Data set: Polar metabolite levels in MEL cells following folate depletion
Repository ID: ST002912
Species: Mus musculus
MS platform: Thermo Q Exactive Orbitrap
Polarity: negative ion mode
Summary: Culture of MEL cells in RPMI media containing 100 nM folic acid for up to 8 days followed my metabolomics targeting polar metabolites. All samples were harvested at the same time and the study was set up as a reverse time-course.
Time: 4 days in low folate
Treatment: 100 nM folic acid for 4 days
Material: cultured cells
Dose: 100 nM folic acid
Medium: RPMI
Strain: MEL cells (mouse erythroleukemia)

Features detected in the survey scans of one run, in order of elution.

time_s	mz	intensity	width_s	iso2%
169	206.013	7.7e4	20	-
169	254.068	3.1e4	10	-
169	200.174	2.6e4	34	-
171	192.067	4.2e4	23	-
172	115.040	4.0e5	21	-
172	233.104	2.1e5	41	-
172	356.173	6.0e4	59	-
172	220.066	5.7e4	32	-
172	227.141	4.9e4	44	-
172	229.072	3.3e4	16	-
172	193.088	2.8e4	67	-
174	144.031	2.5e5	19	-
174	109.942	4.7e4	207	-
174	99.045	3.3e4	103	-
174	185.046	2.7e4	23	-
174	212.166	2.6e4	59	-
175	141.020	4.0e4	18	-
175	210.114	3.0e4	50	-
177	132.057	1.3e5	7	-
177	188.987	7.9e4	10	-
177	192.043	5.3e4	15	-
177	125.900	3.4e4	18	-
177	260.130	2.6e4	19	-
178	116.929	4.9e5	100	-
178	156.952	3.6e4	142	-
178	136.949	2.9e4	56	-
180	96.978	4.1e5	118	-
180	194.906	2.6e5	142	-
180	185.040	6.4e4	21	-
181	190.055	2.6e5	23	-
181	133.087	7.8e4	29	-
181	125.901	4.6e4	15	-
181	235.954	3.4e4	60	-
181	172.041	2.9e4	16	-
183	188.093	6.5e4	37	-
183	152.535	4.2e4	26	-
183	257.079	4.1e4	13	-
184	158.083	8.4e4	51	-
184	195.906	4.6e4	165	-
184	223.603	4.1e4	16	-
184	460.177	3.2e4	10	-
184	157.015	2.9e4	10	-
186	273.092	8.5e4	40	-
186	448.214	4.4e4	19	-
186	85.066	3.4e4	23	-
186	297.048	2.7e4	44	-
186	125.025	2.7e4	56	-
187	105.056	1.1e5	13	-
187	151.052	3.8e4	188	-
187	203.093	3.0e4	42	-
187	148.026	2.8e4	69	-
187	752.554	2.8e4	9	-
188	194.940	9.9e4	15	-
188	149.028	3.3e4	15	-
188	146.046	2.6e4	10	-
190	232.925	5.0e5	7	-
190	132.057	3.1e5	7	-
190	106.041	3.0e5	6	-
190	163.063	2.2e5	6	-
190	107.037	2.0e5	7	-
190	109.041	2.0e5	13	-
190	148.052	1.8e5	7	-
190	121.052	1.8e5	7	-
190	310.903	1.8e5	9	-
190	370.870	1.7e5	12	-
190	157.051	1.4e5	31	-
190	175.063	1.0e5	6	-
190	136.052	9.9e4	6	-
190	292.892	9.0e4	9	-
190	189.078	9.0e4	9	-
190	150.068	8.4e4	6	-
190	122.036	6.9e4	4	-
190	120.057	6.5e4	15	-
190	233.925	6.5e4	10	-
190	186.078	6.3e4	6	-
190	254.907	5.2e4	12	-
190	95.025	4.3e4	18	-
190	82.041	3.7e4	9	-
190	141.067	3.3e4	38	-
190	160.062	2.8e4	21	-
191	375.032	9.3e4	16	-
191	317.115	4.0e4	15	-
191	154.960	3.3e4	114	-
193	161.046	2.9e5	21	-
194	116.929	4.8e5	26	-
194	127.030	4.0e5	10	-
194	205.036	3.3e5	29	-
194	176.021	1.9e5	13	-
194	131.035	9.7e4	31	-
194	186.114	9.2e4	29	-
194	316.027	3.4e4	67	-
194	310.176	3.0e4	92	-
194	101.989	2.8e4	54	-
194	150.002	2.6e4	15	-
196	201.125	4.1e4	34	-
196	126.056	3.0e4	107	-
197	299.150	2.7e4	12	-
199	125.900	3.5e4	7	-
199	116.983	3.1e4	51	-
199	102.990	2.7e4	10	-
200	176.039	2.9e5	22	-
200	130.015	2.0e5	15	-
200	146.029	7.3e4	21	-
200	132.049	2.9e4	22	-
202	303.201	4.8e4	62	-
202	360.890	2.6e4	28	-
203	152.987	5.8e4	16	-
203	206.950	4.7e4	141	-
203	219.940	2.7e4	62	-
205	257.031	1.5e5	16	-
205	320.897	7.4e4	121	-
205	125.900	2.5e4	10	-
206	220.888	3.4e4	141	-
206	275.168	3.3e4	47	-
208	96.978	4.5e5	13	-
208	117.056	2.0e5	31	-
208	130.932	2.0e5	89	-
208	184.968	1.0e5	145	-
208	132.930	8.4e4	92	-
208	163.025	4.2e4	108	-
208	134.865	2.7e4	25	-
209	277.182	1.0e5	209	-
209	220.029	6.3e4	21	-
209	144.067	4.0e4	171	-
209	309.281	3.2e4	92	-
209	200.943	3.1e4	132	-
211	116.929	4.7e5	7	-
211	145.051	1.8e5	18	-
211	107.037	6.2e4	15	-
211	121.052	5.4e4	12	-
211	169.000	3.8e4	18	-
211	153.067	3.8e4	60	-
211	95.006	3.6e4	110	-
211	276.019	3.2e4	15	-
211	135.057	3.0e4	34	-
211	241.182	2.7e4	69	-
211	280.237	2.7e4	22	-
212	114.937	1.9e5	99	-
212	83.025	3.3e4	124	-
213	460.332	3.9e4	158	-
213	183.067	3.4e4	38	-
215	232.925	4.6e5	6	-
215	255.089	3.7e5	22	-
215	154.948	1.5e5	6	-
215	194.940	1.4e5	6	-
215	113.036	6.8e4	23	-
215	321.212	5.6e4	124	-
215	143.035	4.6e4	129	-
215	125.900	4.4e4	26	-
215	111.016	3.5e4	12	-
215	326.994	3.5e4	10	-
215	539.245	3.3e4	9	-
215	81.046	3.3e4	124	-
215	144.111	3.2e4	60	-
215	200.174	2.8e4	53	-
215	204.034	2.8e4	22	-
215	146.046	2.7e4	35	-
216	263.045	3.5e5	16	34
216	188.940	2.5e5	229	-
216	98.025	2.3e5	19	-
216	147.067	1.1e5	32	-
216	392.121	9.2e4	38	-
216	289.043	6.1e4	18	-
216	132.868	5.3e4	53	-
216	265.024	4.7e4	13	-
216	401.085	3.5e4	12	-
216	342.168	3.2e4	53	-
216	220.179	3.1e4	113	-
218	116.929	4.8e5	47	-
218	96.978	4.4e5	19	-
218	249.050	2.8e5	16	-
218	112.017	4.5e4	15	-
218	293.040	4.3e4	16	-
218	184.062	3.9e4	25	-
218	212.021	3.7e4	53	-
218	327.192	3.4e4	126	-
218	203.020	3.0e4	23	-
218	201.029	2.8e4	12	-
218	267.145	2.6e4	38	-
219	281.090	1.3e5	18	-
219	311.051	1.2e5	15	-
219	150.056	1.1e5	16	-
219	190.049	3.3e4	7	-
219	455.143	3.1e4	6	-
219	164.036	2.6e4	37	-
219	217.017	2.6e4	16	-
221	137.036	1.8e5	26	-
221	77.970	4.3e4	86	-
221	237.150	3.1e4	22	-
221	219.039	2.9e4	9	-
222	191.083	1.0e5	26	-
222	169.018	4.2e4	13	-
222	160.970	3.0e4	132	-
224	138.056	5.9e4	29	-
224	231.136	4.0e4	51	-
224	177.093	3.0e4	19	-
224	235.135	2.8e4	107	-
225	192.034	1.2e5	35	-
225	125.036	7.9e4	26	-
227	166.052	1.7e5	18	-
